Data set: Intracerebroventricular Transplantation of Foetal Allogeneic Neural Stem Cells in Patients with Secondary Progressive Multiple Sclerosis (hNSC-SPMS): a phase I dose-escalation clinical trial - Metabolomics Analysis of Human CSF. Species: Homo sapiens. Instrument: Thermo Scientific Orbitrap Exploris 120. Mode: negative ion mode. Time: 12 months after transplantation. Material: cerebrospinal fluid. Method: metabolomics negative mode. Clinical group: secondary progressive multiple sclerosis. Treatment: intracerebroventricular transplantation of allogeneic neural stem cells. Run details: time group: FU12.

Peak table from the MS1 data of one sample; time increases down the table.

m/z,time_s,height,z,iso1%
745.118,183,2.3e5,-,-
599.060,183,2.3e5,-,-
453.037,183,2.1e5,-,-
728.075,183,2.1e5,-,-
527.074,183,1.6e5,-,-
715.144,183,1.2e5,-,-
655.068,183,1.2e5,-,-
747.116,183,1.2e5,-,-
700.146,183,1.9e5,1,62
699.148,183,1.5e5,-,-
340.203,183,9.8e4,-,-
68.002,183,9.1e4,-,-
723.108,183,1.4e6,1,52
598.081,183,7.8e5,-,-
696.149,183,1.5e5,-,-
702.165,183,1.4e5,1,61
125.900,183,1.4e5,-,-
118.918,183,1.2e5,-,-
656.068,183,9.8e4,-,-
127.897,183,7.7e4,-,-
750.127,184,2.2e5,-,-
117.932,184,1.3e5,-,-
728.104,184,1.0e5,-,-
93.021,184,1.5e5,-,-
341.270,184,6.4e4,-,-
806.134,184,1.1e6,1,69
297.047,184,7.8e5,-,-
661.125,184,2.6e5,-,-
663.122,184,1.5e5,-,-
298.046,184,1.4e5,-,-
920.058,184,1.2e5,-,-
917.059,184,1.2e5,1,89
757.154,184,7.8e4,-,-
933.129,184,7.4e4,-,-
825.142,184,6.6e4,-,-
686.116,184,1.1e6,-,-
812.143,184,8.4e5,-,-
707.077,184,2.9e5,1,56
881.083,184,2.0e5,1,88
201.957,184,1.8e5,-,-
535.153,184,1.5e5,-,-
786.145,184,1.4e5,1,55
653.088,184,1.4e5,1,60
751.127,185,1.8e5,1,64
816.137,185,1.7e5,1,34
225.062,185,1.1e5,-,-
599.078,185,4.7e5,-,-
727.104,185,2.4e5,-,-
840.160,185,1.6e5,1,50
601.078,185,1.0e5,-,-
895.101,185,8.6e4,-,-
242.056,185,8.6e4,-,-
811.142,185,1.2e6,-,-
669.121,185,1.2e6,1,55
813.140,185,1.1e6,1,57
687.113,185,9.3e5,1,41
795.147,185,5.9e5,1,70
579.070,185,4.8e5,1,34
524.112,185,2.4e5,-,-
431.033,185,1.8e5,1,28
759.170,185,1.5e5,1,78
775.165,185,1.3e5,1,79
357.014,185,8.3e4,-,-
883.182,185,7.8e4,1,70
375.025,185,7.3e4,-,-
741.160,185,6.9e4,-,-
526.109,185,6.3e4,-,-
91.022,186,5.7e5,-,-
838.161,186,2.3e5,1,68
523.133,186,2.2e5,-,-
377.290,186,1.8e5,-,-
869.164,186,1.4e5,-,-
248.582,186,1.3e5,-,-
822.167,186,1.3e5,1,63
871.165,186,1.2e5,1,48
377.299,186,1.1e5,-,-
842.591,186,1.1e5,1,73
819.595,186,8.8e4,-,-
315.082,186,8.3e4,-,-
227.202,186,8.1e4,-,-
893.101,186,8.1e4,-,-
902.522,186,8.1e4,-,-
949.141,186,6.4e4,-,-
523.062,186,2.0e5,-,-
316.075,186,9.2e4,-,-
820.562,186,8.7e4,-,-
447.136,186,8.7e4,-,-
171.103,186,8.3e4,-,-
703.118,186,8.0e4,1,58
349.055,186,7.7e4,-,-
372.294,186,8.2e4,-,-
315.058,186,7.1e4,-,-
141.017,186,9.0e5,-,-
391.315,186,5.5e5,-,-
746.118,186,1.4e5,1,41
857.093,187,1.4e6,1,65
821.116,187,8.6e5,1,59
445.139,187,4.4e5,1,24
242.176,187,2.7e5,-,-
884.112,187,2.1e5,1,61
